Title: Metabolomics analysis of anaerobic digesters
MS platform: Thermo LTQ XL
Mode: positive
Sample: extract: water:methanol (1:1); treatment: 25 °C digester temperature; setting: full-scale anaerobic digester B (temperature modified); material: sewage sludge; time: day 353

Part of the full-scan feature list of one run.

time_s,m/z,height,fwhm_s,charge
1215,372.347,1.4e4,15,-
1215,155.154,9.4e3,22,-
1215,330.336,9.3e3,60,-
1216,114.091,1.0e4,7,-
1217,165.109,3.0e5,19,-
1217,81.987,3.7e4,9,-
1217,480.279,9.3e3,64,-
1217,56.049,8.1e3,11,-
1218,326.068,1.3e4,14,-
1218,240.999,7.6e3,8,-
1219,268.098,1.7e4,16,-
1219,95.060,7.7e3,23,-
1220,200.019,1.1e4,13,-
1220,79.990,1.0e4,8,-
1220,164.131,7.5e3,6,-
1222,213.934,8.9e3,30,-
1223,146.094,1.6e4,4,-
1223,163.132,1.0e4,26,-
1223,199.180,9.9e3,85,-
1223,277.104,7.5e3,27,-
1224,182.031,1.3e4,38,-
1224,411.321,1.1e4,9,-
1224,289.113,8.1e3,11,-
1225,150.094,2.0e4,4,-
1225,268.096,1.7e4,16,-
1225,117.113,1.4e4,24,-
1225,98.975,1.1e4,52,-
1226,165.109,2.9e5,13,-
1226,196.952,5.5e4,59,-
1226,183.047,1.3e4,12,-
1226,218.996,1.3e4,10,-
1226,194.117,9.1e3,29,-
1227,114.892,1.4e4,12,-
1228,81.044,1.0e4,51,-
1228,194.650,8.3e3,50,-
1229,146.093,2.0e4,7,-
1230,164.106,7.7e4,12,-
1231,166.106,1.6e5,116,-
1231,459.350,8.0e3,22,-
1232,164.097,1.3e4,4,-
1233,164.140,1.5e4,40,-
1233,79.991,7.6e3,7,-
1233,146.099,1.4e4,14,-
1236,64.015,2.4e5,8,-
1236,131.117,8.8e3,8,-
1236,391.284,8.0e3,5,-
1236,155.154,7.7e3,12,-
1236,151.096,7.2e3,18,-
1238,109.076,7.8e3,8,-
1239,325.072,2.0e4,23,-
1239,164.079,1.5e4,12,-
1240,165.109,3.2e5,7,1
1240,286.120,1.7e4,24,-
1240,104.992,7.9e3,29,-
1240,267.172,7.5e3,11,-
1241,64.015,2.4e5,16,-
1241,326.069,8.4e3,5,-
1241,354.941,7.5e3,13,-
1242,96.921,9.4e3,15,-
1243,171.149,5.9e4,490,-
1243,164.124,7.4e3,19,-
1246,165.109,3.0e5,10,-
1246,83.060,9.3e3,13,-
1247,81.987,2.9e4,16,-
1247,268.103,1.4e4,22,-
1248,241.049,1.0e4,13,-
1250,164.114,4.4e4,12,-
1250,222.151,7.5e3,9,-
1251,192.141,5.6e4,145,-
1251,146.093,2.1e4,9,-
1251,114.091,1.5e4,11,-
1251,354.941,1.0e4,8,-
1251,66.149,1.0e4,222,-
1251,306.263,1.0e4,27,-
1251,158.984,7.5e3,16,-
1251,118.086,4.1e4,36,-
1252,155.154,1.1e4,13,-
1253,267.172,7.6e3,23,-
1255,166.106,1.9e5,23,-
1255,256.973,9.6e3,15,-
1255,109.076,7.4e3,14,-
1255,138.938,7.3e3,18,-
1256,164.113,9.1e4,10,-
1256,325.072,1.9e4,12,-
1257,105.042,1.1e4,6,-
1257,77.004,9.8e3,11,-
1257,459.350,9.3e3,41,-
1257,131.162,7.0e3,14,-
1259,326.067,1.3e4,50,-
1260,268.098,1.8e4,23,-
1260,218.996,1.0e4,31,-
1260,60.057,8.5e3,32,-
1260,164.091,8.4e3,18,-
1263,286.106,1.5e4,9,-
1263,286.108,1.5e4,10,-
1263,372.347,9.3e3,34,-
1263,69.044,7.6e3,11,-
1265,64.015,2.4e5,26,-
1265,151.096,9.0e3,6,-
1265,328.321,7.0e3,22,-
1266,287.116,1.3e5,30,-
1266,178.125,2.1e4,6,-
1267,165.109,3.6e5,19,1
1267,105.042,1.0e4,20,-
1267,243.287,9.3e3,17,-
1268,141.005,7.5e3,12,-
1269,104.992,8.4e3,10,-
1270,117.113,1.6e4,12,-
1271,81.987,2.7e4,27,-
1271,164.123,9.6e3,12,-
1272,120.966,1.4e4,12,-
1273,165.109,3.3e5,14,-
1273,193.143,7.6e3,29,-
1275,164.106,5.9e4,6,-
1275,146.094,1.8e4,11,-
1275,356.352,8.1e3,23,-
1277,325.073,1.9e4,20,-
1277,268.103,1.5e4,51,-
1277,66.149,8.4e3,7,-
1278,81.987,2.1e4,11,-
1278,146.093,1.8e4,21,-
1278,151.096,9.8e3,22,-
1278,289.112,8.3e3,14,-
1278,222.163,7.9e3,14,-
1279,164.104,3.1e4,14,-
1279,164.093,1.1e4,7,-
1279,247.209,7.5e3,12,-
1280,164.125,1.3e4,7,-
1280,194.117,7.2e3,35,-
1281,95.024,9.8e3,14,-
1281,164.132,8.0e3,9,-
1283,212.086,1.3e4,88,-
1284,117.113,2.4e4,12,-
1284,224.128,8.2e3,41,-
1284,243.287,7.5e3,40,-
1285,164.079,2.0e4,24,-
1285,105.042,8.3e3,23,-
1286,165.109,3.6e5,5,-
1286,158.996,4.2e4,19,-
1286,165.965,8.4e3,26,-
1287,164.107,9.6e4,14,-
1287,164.140,1.9e4,17,-
1287,480.279,9.1e3,11,-
1288,286.106,2.0e4,15,-
1288,241.049,9.1e3,13,-
1288,165.115,1.6e4,43,-
1289,268.097,2.0e4,14,-
1290,391.284,1.1e4,19,-
1291,164.118,1.8e4,10,-
1291,164.123,1.2e4,20,-
1291,267.171,9.5e3,23,-
1292,326.066,1.0e4,36,-
1292,164.089,7.0e3,15,-
1293,567.328,1.3e4,14,-
1293,204.141,1.1e4,65,-
1293,124.086,1.1e4,6,-
1293,166.116,1.1e4,44,-
1294,114.091,1.6e4,4,-
1294,81.044,9.7e3,14,-
1295,415.325,7.4e3,5,-
1296,164.079,1.5e4,16,-
1296,155.087,8.7e3,19,-
1297,166.106,2.0e5,165,-
1297,302.305,1.3e4,22,-
1297,199.180,7.7e3,17,-
1297,164.114,6.5e4,10,-
1297,79.990,7.5e3,5,-
1298,325.072,1.0e4,9,-
1299,139.990,8.8e3,7,-
1300,74.096,9.8e4,53,-
1300,81.987,2.6e4,23,-
1300,164.117,2.2e4,9,-
1300,96.921,8.1e3,31,-
1301,165.109,3.5e5,15,-
1301,178.125,2.8e4,60,-
1301,112.895,2.6e4,18,-
1301,120.966,1.9e4,20,-
1301,286.104,1.3e4,8,-
1302,241.049,7.2e3,10,-
1305,325.072,1.6e4,13,-
1305,288.117,1.2e4,35,-
1306,165.109,3.8e5,8,-
1306,64.015,2.0e5,7,-
1306,170.128,2.7e4,17,-
1306,326.068,1.7e4,10,-
1306,480.279,8.0e3,25,-
1306,81.044,7.5e3,14,-
1307,194.117,7.9e3,34,-
1308,356.352,1.2e4,5,-
1308,328.321,7.2e3,12,-
1308,378.321,7.1e3,24,-
1309,287.116,1.1e5,71,-
1309,164.140,1.3e4,6,-
1309,567.328,1.2e4,14,-
1309,166.116,8.2e3,10,-
1309,399.999,8.2e3,5,-
1311,114.091,1.2e4,12,-
1312,164.106,1.1e5,3,-
1312,59.059,3.0e4,8,-
1312,117.113,2.7e4,5,-
1312,286.107,2.0e4,11,-
1312,204.016,8.3e3,8,-
1313,64.015,2.4e5,7,-
1313,120.966,1.4e4,15,-
1313,109.076,8.8e3,13,-
1315,114.893,8.2e3,22,-
1315,503.376,7.5e3,11,-
1315,182.031,9.7e3,15,-
1316,112.896,1.6e4,5,-
1316,104.107,1.1e4,14,-
1317,415.325,7.3e3,13,-
1318,146.094,2.5e4,6,-
1319,165.109,3.4e5,13,-
1319,64.015,2.1e5,4,-
1319,83.060,1.6e4,9,-
1319,358.367,1.2e4,35,-
1319,224.128,9.1e3,35,-
1319,66.149,8.1e3,171,-
1319,166.116,6.9e3,10,-
1320,140.001,1.0e5,17,-
1320,286.119,3.0e4,19,-
1320,146.095,1.0e4,8,-
1320,609.175,9.0e3,35,-
1322,325.072,1.5e4,33,-
1323,567.328,8.2e3,28,-
1324,60.044,3.7e5,3,-
1324,146.093,1.8e4,5,-
1324,372.347,1.2e4,88,-
1325,59.061,1.9e4,4,-
1325,146.980,9.8e3,68,-
1326,81.987,2.1e4,20,-
1326,164.124,1.3e4,32,-
1326,326.067,1.2e4,13,-
1326,114.893,7.2e3,14,-
1329,286.108,1.7e4,25,-
1329,406.202,1.1e4,28,-
1330,64.015,2.0e5,23,-
1331,165.109,3.2e5,11,-
1332,114.091,1.9e4,32,-
1332,222.163,1.5e4,13,-
1332,459.351,9.9e3,10,-
1332,60.057,8.2e3,13,-
1333,124.095,7.2e3,9,-
1333,590.426,7.1e3,20,-
1334,449.216,9.6e3,8,-
1334,164.079,1.9e4,13,-
1334,164.140,1.8e4,11,-
1334,382.028,1.0e4,25,-
1334,95.060,9.5e3,29,-
1334,166.116,7.8e3,24,-
1335,243.287,8.5e3,21,-
1335,399.999,7.0e3,31,-
1336,178.125,2.2e4,18,-
1336,281.189,1.1e4,62,-
1336,326.068,9.5e3,4,-
1336,96.921,9.0e3,18,-
1336,370.331,7.9e3,22,-
1337,77.071,9.9e3,30,-
1338,164.103,3.2e4,8,-
1338,81.044,8.6e3,29,-
1339,112.895,2.2e4,45,-
1339,195.122,8.2e3,6,-
1340,224.127,1.1e4,24,-
1340,391.284,8.8e3,33,-
1340,183.047,7.8e3,5,-
1341,123.091,3.9e5,14,-
1341,165.109,3.4e5,11,-
1341,104.107,9.9e3,76,-
1341,182.031,7.8e3,11,-
1342,124.086,8.8e3,56,-
1343,503.376,7.8e3,8,-
1343,286.120,2.0e4,47,-
1343,114.091,1.6e4,23,-
1343,449.215,7.3e3,6,-
1343,60.057,7.0e3,9,-
1344,164.079,1.9e4,21,-
1344,164.140,1.8e4,20,-
1344,167.110,1.1e4,95,-
1344,289.113,8.6e3,45,-
1345,153.090,2.6e4,36,-
1345,268.103,1.5e4,54,-
1345,482.404,8.5e3,27,-
1345,391.224,7.8e3,5,-
1346,165.107,2.0e4,14,-
1346,325.072,1.3e4,14,-
1346,288.117,1.3e4,8,-
1346,81.044,9.7e3,8,-
1346,286.128,8.5e3,5,-
1347,455.347,1.7e4,45,-
1348,507.328,1.0e4,36,-
1350,165.109,3.3e5,7,-
1350,151.096,8.5e3,37,-
1350,164.091,7.4e3,6,-
1352,60.044,3.8e5,4,-
1352,146.093,2.3e4,7,-
1352,81.988,1.9e4,6,-
1352,112.896,1.4e4,8,-
1352,207.159,9.1e3,52,-
1353,287.116,1.1e5,16,1
1353,140.001,8.9e4,71,-
1353,384.082,9.1e3,15,-
1353,286.098,7.7e3,10,-
1354,399.999,8.1e3,6,-
1355,356.352,7.9e3,8,-
1356,463.304,9.9e3,12,-
1357,286.106,1.5e4,15,-
1357,482.404,8.3e3,6,-
1358,165.109,3.1e5,5,-
1358,81.987,2.2e4,20,-
1358,120.966,1.3e4,9,-
1358,326.067,1.2e4,32,-
1358,503.376,7.3e3,7,-
1359,164.123,1.0e4,13,-
1359,166.116,7.6e3,6,-
1360,123.091,3.5e5,11,-
1360,268.097,1.6e4,6,-
1360,194.117,7.6e3,33,-
1362,81.987,2.6e4,25,-
1362,212.086,1.2e4,58,-
1362,114.892,1.1e4,59,-
1362,59.062,8.5e3,8,-
1363,165.109,3.2e5,7,-
1363,118.086,8.9e4,65,-
1363,178.125,2.4e4,19,-
1363,114.091,2.0e4,40,-
1363,56.049,7.5e3,43,-
1364,146.094,1.9e4,8,-
1364,95.024,8.3e3,26,-
1366,222.163,1.3e4,17,-
1366,204.995,1.0e4,14,-
1366,164.097,1.0e4,11,-
1366,438.379,9.5e3,11,-
1366,391.224,8.6e3,18,-
1366,247.209,7.1e3,18,-
1367,64.015,2.0e5,14,-
1367,287.116,9.6e4,21,-
1367,81.044,1.2e4,12,-
1368,391.284,8.6e3,31,-
1368,503.376,8.3e3,9,-
1370,74.096,8.9e4,40,-
1370,164.107,6.0e4,17,-
1371,268.097,1.9e4,20,-
1371,399.999,8.2e3,18,-
1372,328.320,9.5e3,34,-
1372,182.031,7.6e3,37,-
1373,165.109,3.1e5,18,-
1373,88.075,7.2e4,126,-
1373,171.149,5.3e4,109,-
1374,286.105,1.1e4,9,-
1374,164.130,8.1e3,25,-
1375,166.116,9.5e3,23,-
1376,325.072,1.5e4,8,-
1377,96.921,9.3e3,34,-
1378,69.044,8.7e3,11,-
1378,567.328,8.7e3,46,-
1379,326.068,1.2e4,15,-
1379,165.965,7.4e3,15,-
1381,60.045,7.6e3,7,-
1381,281.189,7.2e3,5,-
1382,356.352,8.1e3,15,-
1383,114.091,1.3e4,8,-
1384,345.170,7.8e3,24,-
1385,80.993,7.3e3,8,-
1387,112.895,2.3e4,5,-
1387,263.178,1.2e4,22,-
1388,60.044,3.9e5,5,-
1388,165.109,3.0e5,5,-
1388,325.073,1.5e4,35,-
1388,459.351,9.2e3,34,-
1388,95.060,7.8e3,29,-
1389,64.015,1.6e5,10,-
1389,274.273,1.7e4,19,-
1390,150.094,1.4e4,26,-
1391,330.336,1.2e4,16,-
1391,124.095,9.1e3,10,-
1391,286.122,8.9e3,5,-
1391,289.112,7.1e3,15,-
1392,287.116,1.0e5,33,-
1392,164.106,6.7e4,11,-
1392,176.139,5.3e4,91,-
1392,286.106,1.4e4,22,-
1392,399.999,1.0e4,8,-
1392,262.201,7.4e3,9,-
1393,123.091,2.7e5,5,-
1393,164.090,8.5e3,7,-
1394,164.140,1.4e4,15,-
1395,288.118,1.3e4,9,-
1395,406.202,1.3e4,49,-
1395,166.116,7.9e3,36,-
1395,164.127,7.1e3,19,-
1396,146.094,1.2e4,7,-
1397,77.071,8.8e3,13,-
1398,449.217,1.2e4,25,-
1398,372.347,1.1e4,11,-
1400,60.044,3.6e5,7,-
1401,123.091,3.2e5,11,-
1401,165.109,2.8e5,14,-
1401,64.015,2.0e5,20,-
1402,79.989,3.5e5,4,-
1403,67.029,7.2e3,15,-
